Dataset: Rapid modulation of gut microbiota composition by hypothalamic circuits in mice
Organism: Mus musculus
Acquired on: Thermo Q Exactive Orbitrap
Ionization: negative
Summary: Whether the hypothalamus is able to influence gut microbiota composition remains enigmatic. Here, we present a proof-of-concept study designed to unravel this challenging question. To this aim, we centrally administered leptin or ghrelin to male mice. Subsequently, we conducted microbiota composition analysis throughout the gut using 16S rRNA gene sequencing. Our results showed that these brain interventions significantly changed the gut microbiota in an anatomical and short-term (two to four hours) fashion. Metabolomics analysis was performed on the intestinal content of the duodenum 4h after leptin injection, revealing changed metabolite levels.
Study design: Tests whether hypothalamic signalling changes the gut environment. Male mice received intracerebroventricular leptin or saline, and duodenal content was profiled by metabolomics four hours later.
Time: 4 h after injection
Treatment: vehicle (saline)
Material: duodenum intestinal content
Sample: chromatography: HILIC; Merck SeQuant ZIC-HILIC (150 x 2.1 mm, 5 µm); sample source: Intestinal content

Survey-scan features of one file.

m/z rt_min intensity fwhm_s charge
453.1754 4.83 7.2e4 13 -
155.8754 4.83 6.5e4 16 -
140.9973 4.83 5.9e4 20 -
198.0417 4.83 4.7e4 23 -
159.0674 4.83 4.6e4 75 -
169.0630 4.83 4.5e4 19 -
218.0132 4.83 4.4e4 29 -
194.9976 4.83 4.1e4 20 -
251.0410 4.83 3.7e4 52 -
163.0161 4.83 3.7e4 43 -
152.9970 4.83 3.4e4 62 -
695.4682 4.83 3.2e4 36 -
188.0107 4.83 2.6e4 46 -
136.8928 4.83 2.3e4 29 -
145.9249 4.83 2.2e4 26 -
134.8662 4.88 6.7e5 23 -
154.9998 4.88 6.1e5 33 1
207.0516 4.88 4.7e5 20 -
169.0516 4.88 4.1e5 33 1
136.8644 4.88 3.5e5 23 -
231.9320 4.88 3.0e5 30 -
259.0223 4.88 2.9e5 20 -
245.1144 4.88 2.8e5 16 -
99.0097 4.88 2.5e5 30 -
83.0255 4.88 2.5e5 33 -
142.9998 4.88 2.1e5 30 -
157.0284 4.88 2.1e5 10 -
297.0463 4.88 2.0e5 26 -
96.0099 4.88 1.9e5 36 -
237.0256 4.88 1.8e5 36 -
168.0160 4.88 1.6e5 26 -
501.2309 4.88 1.5e5 16 -
163.0623 4.88 1.4e5 52 -
286.0414 4.88 1.2e5 23 -
289.0151 4.88 1.1e5 39 -
296.9816 4.88 1.1e5 59 -
191.0204 4.88 1.0e5 39 -
137.9680 4.88 8.9e4 36 -
188.0572 4.88 8.9e4 36 -
124.0165 4.88 8.7e4 46 -
